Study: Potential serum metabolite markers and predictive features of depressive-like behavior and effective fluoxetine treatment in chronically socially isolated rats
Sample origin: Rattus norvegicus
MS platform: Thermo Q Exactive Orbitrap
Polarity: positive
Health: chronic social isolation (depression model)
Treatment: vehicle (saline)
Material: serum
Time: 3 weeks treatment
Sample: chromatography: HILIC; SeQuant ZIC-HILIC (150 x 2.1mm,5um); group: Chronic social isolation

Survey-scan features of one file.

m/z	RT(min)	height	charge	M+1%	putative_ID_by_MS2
512.916	11.53	3.2e6	1	11
580.903	11.53	2.9e6	1	9
668.868	11.53	2.8e6	1	13
135.003	11.53	2.3e6	-	-
648.890	11.53	2.3e6	1	11
172.979	11.53	2.1e6	-	-
872.830	11.53	2.1e6	1	19
308.954	11.53	1.9e6	-	-
199.990	11.53	1.8e6	-	-
716.877	11.53	1.8e6	1	14
600.881	11.53	1.6e6	1	13
270.977	11.53	1.5e6	1	6
64.016	11.64	1.9e8	1	3
105.042	11.64	1.3e8	1	0
90.976	11.64	7.9e7	1	1
83.060	11.70	6.6e7	1	5
214.006	11.70	1.1e7	1	5
192.024	11.70	9.1e6	1	6
281.993	11.70	8.9e6	1	5
118.061	11.70	4.1e6	-	-
417.967	11.70	4.1e6	-	-
349.980	11.70	4.0e6	-	-
485.955	11.70	3.3e6	-	-
553.942	11.70	2.7e6	-	-
162.025	11.70	2.0e6	-	-
621.929	11.70	1.8e6	-	-
689.917	11.70	1.6e6	-	-
129.066	11.75	4.0e7	-	-	C5H9N2O2+
173.029	11.75	1.3e7	1	5
148.060	11.75	5.3e6	-	-	C5H9NO4 [M+H]+
309.004	11.75	2.6e6	-	-
132.102	11.81	2.4e6	-	-	C6H14NO2+
863.958	11.86	1.5e6	2	102
64.016	11.91	7.8e7	-	-
230.095	11.91	2.2e6	1	9	Ergothioneine, C9H15N3O2S [M+H]+
191.040	11.97	7.5e7	1	6
83.060	11.97	7.4e7	-	-
327.014	11.97	1.1e7	-	-
259.027	11.97	8.8e6	-	-
359.090	11.97	6.3e6	-	-
395.001	11.97	4.1e6	-	-
76.039	11.97	2.5e6	1	10
462.989	11.97	2.4e6	-	-
252.077	11.97	1.9e6	1	8
147.076	12.02	7.4e7	1	6	Glutamine, C5H10N2O3 [M+H]+
130.050	12.02	4.9e7	-	-
169.058	12.02	8.5e6	-	-
84.044	12.02	4.1e6	-	-	C4H6NO+
120.003	12.02	3.8e6	-	-
171.076	12.02	3.6e6	-	-
188.035	12.08	2.5e6	-	-
210.017	12.08	2.2e6	-	-
166.053	12.13	7.4e6	1	6	Methionine sulfoxide, C5H11NO3S [M+H]+
81.045	12.13	6.6e6	-	-	C4H5N2+
118.086	12.13	4.2e6	-	-
100.076	12.13	2.8e6	-	-
116.070	12.13	2.7e6	-	-	C5H10NO2+
104.107	12.13	1.8e6	-	-	C5H14NO [M]+
83.060	12.19	6.4e7	-	-
133.061	12.19	9.3e6	1	4
150.014	12.19	4.5e6	1	3
177.024	12.19	1.8e6	-	-
106.050	12.24	4.8e7	1	3	C3H7NO3 [M+H]+
212.100	12.24	5.3e6	-	-
190.118	12.24	3.4e6	-	-
60.045	12.24	1.6e6	-	-
104.107	12.46	1.9e6	-	-	C5H14NO [M]+
118.086	12.51	3.3e6	-	-
205.081	12.68	3.9e6	1	7	Glutamylglycine, C7H12N2O5 [M+H]+
118.086	12.68	3.3e6	-	-
95.060	12.68	2.8e6	-	-	C5H7N2+
64.016	12.68	1.8e6	-	-
83.060	12.73	7.2e7	-	-
176.103	12.73	3.8e7	1	6	Citrulline, C6H13N3O3 [M+H]+
159.076	12.73	2.7e7	1	7
198.085	12.73	1.5e7	1	6
105.042	12.73	1.5e6	-	-	C4H6N2Na+
104.107	12.90	2.5e6	-	-
132.102	12.95	2.2e6	-	-
276.118	13.06	4.4e6	1	11	C10H18N3O6+
83.060	13.12	4.5e7	-	-
83.060	13.28	6.3e7	-	-
255.064	13.34	8.6e6	1	7
81.045	13.34	6.0e6	1	5
118.086	13.34	2.6e6	-	-
182.985	13.34	1.8e6	-	-
123.085	13.39	1.5e6	1	9
100.076	13.45	3.5e6	-	-
104.107	13.56	2.5e6	-	-	C5H14NO [M]+
118.086	13.56	2.5e6	-	-
81.045	13.61	6.4e6	-	-
632.815	13.61	2.1e6	2	62
74.096	13.61	1.5e6	-	-
258.110	13.95	2.7e8	1	9	C8H21NO6P+
83.060	13.95	8.5e7	1	0
537.194	13.95	1.3e7	1	16	C16H40N2NaO12P2+
515.212	13.95	1.2e7	1	18	C16H41N2O12P2+
84.064	13.95	4.1e6	-	-
104.107	13.95	3.3e6	1	7	C5H14NO [M]+
184.073	13.95	2.9e6	1	6	C5H15NO4P+
794.295	13.95	1.9e6	1	29
280.091	14.00	2.3e7	1	8	Glycero-3-phosphocholine, C8H20NO6P [M+Na]+
258.099	14.00	2.1e6	-	-
296.065	14.00	1.5e6	1	8
81.045	14.11	6.1e6	1	5
84.064	14.11	3.8e6	-	-
64.016	14.11	1.5e6	-	-
118.086	14.17	2.3e6	-	-
132.102	14.17	1.6e6	-	-
81.045	14.28	5.9e6	-	-
104.107	14.33	2.1e6	-	-	C5H14NO [M]+
81.045	14.39	5.0e6	-	-
83.060	14.50	5.3e7	-	-
132.102	14.55	2.2e6	-	-	C6H14NO2+
90.055	14.55	1.5e6	-	-
81.045	14.61	5.6e6	1	5
100.075	14.61	3.1e6	-	-
203.150	14.72	8.2e6	1	9	Symmetric dimethylarginine, C8H18N4O2 [M+H]+
198.123	14.77	1.9e6	1	8
100.075	15.10	3.4e6	-	-
151.035	15.10	3.0e6	1	4
74.096	15.10	1.5e6	-	-
83.060	15.32	6.1e7	-	-
81.045	15.32	5.9e6	-	-	C4H5N2+
188.139	15.38	2.1e7	1	9
83.060	15.49	6.2e7	-	-
118.086	15.49	2.1e6	-	-
174.123	15.76	4.9e6	1	6
189.134	15.76	3.0e6	1	7	C7H17N4O2+
104.107	15.76	2.0e6	-	-
118.086	15.76	2.0e6	-	-
123.085	15.76	1.8e6	1	14
74.096	15.76	1.7e6	-	-
124.087	15.93	3.3e6	1	6	C6H10N3+
104.107	15.93	1.9e6	-	-	C5H14NO [M]+
118.086	15.93	1.9e6	-	-
83.060	16.09	6.6e7	1	0
156.076	16.15	1.2e8	-	-
110.071	16.15	3.0e7	1	6	C5H8N3+
118.079	16.15	7.8e6	-	-
100.075	16.15	5.9e6	-	-
178.058	16.15	3.2e6	1	12
118.086	16.15	1.9e6	-	-
83.060	16.20	7.3e7	1	0
104.107	16.20	1.9e6	-	-	C5H14NO [M]+
74.096	16.20	1.8e6	-	-
84.064	16.26	3.4e6	-	-
161.128	16.37	6.3e6	1	8	N-Methyllysine, C7H16N2O2 [M+H]+
175.144	16.42	6.5e6	1	8	C8H19N2O2+
130.086	16.42	1.5e6	1	6
175.119	16.53	1.3e8	1	7
185.127	16.53	1.1e7	-	-
130.097	16.53	2.1e6	1	4
116.070	16.53	2.1e6	-	-	C5H10NO2+
176.116	16.53	1.9e6	1	6
158.092	16.53	1.9e6	1	6
349.229	16.53	1.8e6	1	12	C12H29N8O4+
197.100	16.53	1.5e6	1	6
170.092	16.64	2.6e7	1	8	C7H12N3O2+
191.139	16.64	1.8e6	1	8	C8H19N2O3+
81.045	16.69	4.7e6	-	-
81.045	16.80	4.7e6	-	-
74.096	16.80	1.6e6	-	-
147.113	16.91	1.2e8	1	0
130.086	16.91	5.8e7	1	7
148.116	16.91	8.0e6	1	2
84.081	16.91	7.6e6	1	5
155.127	16.91	5.8e6	-	-
137.103	16.91	2.5e6	-	-
129.102	16.91	2.2e6	1	7
246.181	17.08	3.3e6	1	11
118.086	17.08	1.7e6	-	-
241.129	17.13	3.4e6	1	11
189.159	17.30	7.2e7	1	10
83.060	17.30	5.6e7	1	5	C4H7N2+
133.097	17.30	2.1e7	1	5
116.070	17.30	1.1e7	1	6	C5H10NO2+
100.075	17.30	3.5e6	-	-
118.086	17.30	1.8e6	-	-
104.107	17.30	1.5e6	-	-
74.096	17.35	1.6e6	-	-
81.045	17.46	4.1e6	1	5
100.076	17.90	3.4e6	-	-
118.086	18.07	1.6e6	-	-
309.165	18.12	2.1e6	1	12
104.107	18.18	1.8e6	-	-
83.060	18.29	4.9e7	-	-
83.060	18.45	4.6e7	-	-
74.096	18.45	1.6e6	-	-
83.060	18.56	4.9e7	-	-
123.085	18.56	2.3e6	-	-
118.086	18.56	1.7e6	-	-
74.096	18.62	2.0e6	-	-
104.107	18.78	1.9e6	-	-
83.060	18.83	4.8e7	-	-
83.060	19.11	4.9e7	1	4
83.060	19.22	4.7e7	-	-
118.086	19.22	1.6e6	-	-
81.045	19.33	4.0e6	-	-
100.076	19.33	3.6e6	-	-	C5H10NO+
104.107	19.44	2.0e6	-	-	C5H14NO [M]+
123.085	19.60	2.3e6	1	11
95.060	19.66	5.0e6	1	5
118.086	19.66	1.7e6	-	-
83.060	19.71	5.5e7	-	-
112.087	19.71	4.3e7	1	0	Histamine, C5H9N3 [M+H]+
81.045	19.71	4.3e6	1	5	C4H5N2+
113.090	19.71	2.4e6	1	2
74.096	19.71	1.9e6	-	-
100.075	20.05	3.8e6	-	-	C5H10NO+
167.012	20.10	1.1e7	1	5
181.028	20.10	2.6e6	1	7
208.039	20.10	2.1e6	1	8
139.018	20.10	1.6e6	1	4
74.096	20.49	2.0e6	-	-
100.075	20.55	8.2e6	1	6	C5H10NO+
238.099	20.60	1.2e7	1	14	Ketamine, C13H16ClNO [M+H]+
123.085	20.60	2.6e6	-	-
104.107	20.60	2.0e6	-	-
224.083	20.60	1.8e6	-	-	C12H15ClNO+
61.040	20.60	1.5e6	-	-
83.060	20.93	4.9e7	1	5
74.096	21.09	1.7e6	-	-
104.107	21.15	1.8e6	-	-
83.060	21.42	4.5e7	-	-
81.045	21.42	3.8e6	-	-
123.085	21.48	2.3e6	-	-
72.081	21.48	2.1e6	1	5
89.107	21.48	1.6e6	1	5
100.075	21.53	3.9e6	-	-
74.096	21.70	1.9e6	-	-
83.060	21.81	5.2e7	1	5
100.076	21.81	3.5e6	-	-
81.045	21.86	4.3e6	1	5
74.096	21.86	1.9e6	-	-
83.060	22.03	3.5e7	-	-
83.060	22.14	4.4e7	-	-
74.096	22.14	1.6e6	-	-
74.096	22.30	1.7e6	-	-
83.060	22.36	4.6e7	1	5
139.988	22.36	1.5e6	1	4
81.045	22.52	3.8e6	-	-	C4H5N2+
104.107	22.52	1.9e6	-	-
83.060	22.74	4.9e7	1	0
83.060	22.90	5.4e7	1	5
182.985	22.90	8.1e6	1	5
197.000	22.90	4.6e6	1	5
81.045	22.90	4.0e6	-	-
100.075	22.90	3.7e6	-	-	C5H10NO+
154.990	22.96	2.9e6	1	4
100.075	23.23	3.9e6	-	-	C5H10NO+
83.060	23.51	4.9e7	-	-
104.107	23.84	2.0e6	-	-
81.045	24.00	4.3e6	-	-	C4H5N2+
123.085	24.00	2.3e6	-	-
74.096	24.00	1.8e6	-	-
100.075	24.06	3.7e6	-	-	C5H10NO+
74.096	24.17	1.8e6	-	-
83.060	24.22	4.7e7	-	-
83.060	24.50	5.0e7	-	-
100.076	24.50	3.6e6	-	-	C5H10NO+
104.107	24.50	2.6e6	-	-	C5H14NO [M]+
123.085	24.77	2.0e6	-	-
83.060	24.88	5.1e7	1	0
83.060	25.10	5.0e7	-	-
74.096	25.10	1.6e6	-	-
95.060	25.21	2.0e6	-	-	C5H7N2+
81.045	25.27	5.2e6	-	-
100.076	25.27	4.6e6	-	-	C5H10NO+
83.060	25.38	5.2e7	-	-
104.107	25.43	2.3e6	-	-	C5H14NO [M]+
84.064	25.54	2.5e6	-	-
81.045	25.76	5.4e6	-	-
81.045	25.87	5.8e6	-	-
182.985	25.87	5.6e6	1	5
144.982	25.87	2.7e6	1	4
197.000	25.87	2.1e6	1	5
74.096	25.87	1.7e6	-	-
154.990	25.87	1.6e6	-	-
95.060	25.98	2.5e6	-	-	C5H7N2+
81.045	26.04	5.9e6	-	-
83.060	26.26	6.2e7	1	5
100.075	26.59	3.0e6	-	-	C5H10NO+
95.060	26.64	2.8e6	-	-	C5H7N2+
104.107	26.64	2.0e6	-	-
84.064	26.92	2.9e6	-	-
95.060	26.92	2.8e6	-	-
104.107	27.20	3.9e6	-	-	C5H14NO+
100.075	27.31	3.5e6	-	-	C5H10NO+
83.060	27.64	7.2e7	1	5
81.045	27.70	8.2e6	-	-
100.076	27.70	4.1e6	-	-	C5H10NO+
104.107	27.81	3.4e6	1	6
83.060	27.92	7.3e7	1	5
81.045	27.92	7.6e6	-	-
95.060	27.92	3.6e6	-	-	C5H7N2+
95.060	28.15	3.2e6	-	-	C5H7N2+
83.060	28.26	9.4e7	1	5
100.076	28.26	5.5e6	-	-	C5H10NO+
81.045	28.48	7.4e6	-	-
61.040	28.65	2.0e6	-	-
83.060	28.70	9.1e7	1	5
83.060	28.87	9.7e7	-	-
81.045	28.87	5.7e6	-	-
61.040	28.93	1.8e6	-	-
61.040	29.04	2.1e6	-	-
83.060	29.16	1.0e8	1	0
84.064	29.16	5.0e6	-	-
83.060	29.39	1.0e8	-	-
83.060	29.44	9.9e7	1	4
95.060	29.44	2.7e6	-	-
104.107	29.44	2.4e6	-	-
81.045	29.78	7.1e6	1	4	C4H5N2+
95.060	29.78	3.3e6	-	-
104.107	29.78	2.5e6	-	-
83.060	29.84	6.9e7	-	-
95.060	30.43	2.6e6	-	-	C5H7N2+
83.060	30.66	5.4e7	-	-
81.045	30.66	5.7e6	1	5
100.075	30.66	2.7e6	-	-	C5H10NO+
95.060	30.66	2.6e6	-	-	C5H7N2+
81.045	31.07	7.2e6	1	4
100.076	31.07	3.7e6	-	-	C5H10NO+
95.060	31.07	3.4e6	-	-
84.064	31.13	2.7e6	-	-
83.060	31.54	5.1e7	1	0
95.060	31.54	2.5e6	-	-
81.045	31.72	4.4e6	-	-
95.060	31.90	2.2e6	-	-
81.045	32.13	5.1e6	-	-
100.076	32.13	2.5e6	-	-	C5H10NO+
84.064	32.31	2.7e6	-	-
83.060	32.60	4.8e7	-	-
